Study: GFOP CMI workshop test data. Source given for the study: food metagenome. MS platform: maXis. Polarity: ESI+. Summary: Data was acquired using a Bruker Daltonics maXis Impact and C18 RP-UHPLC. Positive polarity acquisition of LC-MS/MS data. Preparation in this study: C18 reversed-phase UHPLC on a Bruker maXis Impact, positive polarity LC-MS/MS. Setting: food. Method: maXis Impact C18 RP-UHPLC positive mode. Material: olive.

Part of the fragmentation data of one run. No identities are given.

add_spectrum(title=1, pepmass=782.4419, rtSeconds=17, ms2={
    256.8207: 999,
    254.8234: 676,
    432.6923: 542,
    430.6953: 506,
    258.8169: 457,
    372.7371: 437,
    374.7350: 363,
    314.7798: 351,
    196.8653: 307,
    490.6541: 286,
    198.8610: 262,
    434.6904: 255,
    488.6553: 252,
    316.7781: 195,
    548.6089: 183,
    312.7836: 173,
    546.6098: 173,
    550.6094: 169,
    370.7410: 164,
    376.7291: 157,
    428.6989: 125,
    365.1031: 108,
    606.5707: 103,
    200.8590: 90,
    80.9487: 83,
    666.5217: 74,
    260.8141: 71,
    668.5208: 67,
    436.6939: 63,
    82.9448: 62,
    552.6033: 61,
    782.4493: 60,
    138.9037: 60,
    135.0025: 58,
    780.4490: 56,
    140.9031: 54
})

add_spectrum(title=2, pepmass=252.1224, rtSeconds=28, ms2={
    166.0864: 999,
    182.0795: 367,
    252.1238: 354,
    148.0751: 185,
    167.0578: 171,
    236.0915: 148,
    120.0821: 94,
    166.0490: 71,
    167.0901: 67,
    122.0951: 64,
    155.0688: 64,
    204.0667: 61,
    224.0497: 60,
    164.0687: 57,
    190.0860: 53,
    138.0927: 50,
    222.0790: 48,
    107.0740: 43
})

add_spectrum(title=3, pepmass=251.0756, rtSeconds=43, ms2={
    137.0593: 999,
    229.0391: 792,
    211.0266: 511,
    119.0496: 285,
    193.0188: 268,
    227.0230: 255,
    166.0862: 221,
    91.0555: 205,
    164.0695: 201,
    181.0174: 199,
    245.0319: 188,
    199.0277: 175,
    122.0971: 161,
    247.0491: 157,
    175.0044: 149,
    217.0375: 147,
    174.0447: 125,
    209.0105: 123,
    212.9834: 116,
    138.0634: 109,
    163.0104: 76,
    202.0160: 75,
    197.0092: 69,
    165.9929: 67,
    230.0390: 65,
    194.0191: 62,
    191.0025: 61,
    215.0207: 61,
    179.0027: 60,
    184.0041: 60,
    212.0311: 60,
    87.0473: 52,
    194.9707: 50,
    183.0509: 49,
    107.0775: 47,
    120.0570: 46
})

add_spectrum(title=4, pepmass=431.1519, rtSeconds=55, ms2={
    431.1518: 999,
    251.0871: 282,
    269.0984: 125,
    203.0511: 85,
    252.0900: 54,
    303.0757: 25,
    270.1032: 17,
    259.0503: 17,
    185.0456: 17,
    224.0620: 16,
    413.1519: 16
})

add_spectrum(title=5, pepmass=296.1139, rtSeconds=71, ms2={
    296.1129: 999,
    180.1042: 357,
    206.1172: 258,
    250.1052: 223,
    148.0774: 201,
    252.1226: 145,
    264.0844: 96,
    192.1031: 94,
    182.0775: 78,
    241.0368: 78,
    163.0097: 68,
    234.1133: 67,
    197.0470: 64,
    174.0933: 62,
    181.0147: 54
})

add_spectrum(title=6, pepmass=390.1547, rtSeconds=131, ms2={
    390.1564: 999,
    245.0695: 104,
    197.0851: 57,
    284.0956: 55
})

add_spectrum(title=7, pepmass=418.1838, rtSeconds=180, ms2={
    418.1862: 999,
    332.1488: 229,
    178.0875: 164,
    114.1031: 126,
    300.1231: 52,
    165.0539: 47,
    416.1791: 36,
    87.0458: 34,
    314.1382: 27,
    97.0771: 24,
    327.2058: 23
})

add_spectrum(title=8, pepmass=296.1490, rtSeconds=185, ms2={
    196.0965: 999,
    296.1476: 673,
    178.0852: 552,
    146.0602: 252,
    164.0728: 218,
    197.0987: 124,
    179.0900: 82,
    161.0820: 78,
    114.1018: 77,
    278.1418: 58,
    97.0778: 56,
    120.0825: 54,
    206.1212: 47,
    137.0638: 46,
    139.0894: 43,
    198.1024: 43,
    166.0856: 42
})

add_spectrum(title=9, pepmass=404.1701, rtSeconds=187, ms2={
    404.1691: 999,
    114.1029: 105,
    178.0859: 73,
    372.1454: 64,
    374.1220: 62,
    250.1055: 55,
    344.1067: 35,
    164.0714: 34,
    193.1067: 28
})

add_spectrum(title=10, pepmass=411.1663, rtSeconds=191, ms2={
    411.1615: 999,
    409.1838: 152,
    114.1033: 91,
    137.0605: 41
})

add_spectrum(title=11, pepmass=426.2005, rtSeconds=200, ms2={
    114.1037: 999,
    97.0778: 185,
    137.0581: 110,
    115.1058: 64,
    424.1781: 49,
    164.0686: 46,
    194.1131: 31,
    251.1117: 31,
    310.1234: 31,
    250.1063: 30
})

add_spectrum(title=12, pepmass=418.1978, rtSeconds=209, ms2={
    332.1495: 999,
    114.1038: 718,
    178.0868: 377,
    164.0704: 350,
    333.1529: 348,
    97.0787: 135,
    137.0611: 128,
    300.1246: 122,
    167.0724: 111,
    282.1127: 111,
    151.0392: 93,
    318.1354: 83,
    165.0614: 81,
    416.1744: 81,
    120.0784: 78,
    250.1068: 75,
    115.1042: 70,
    193.1105: 66
})
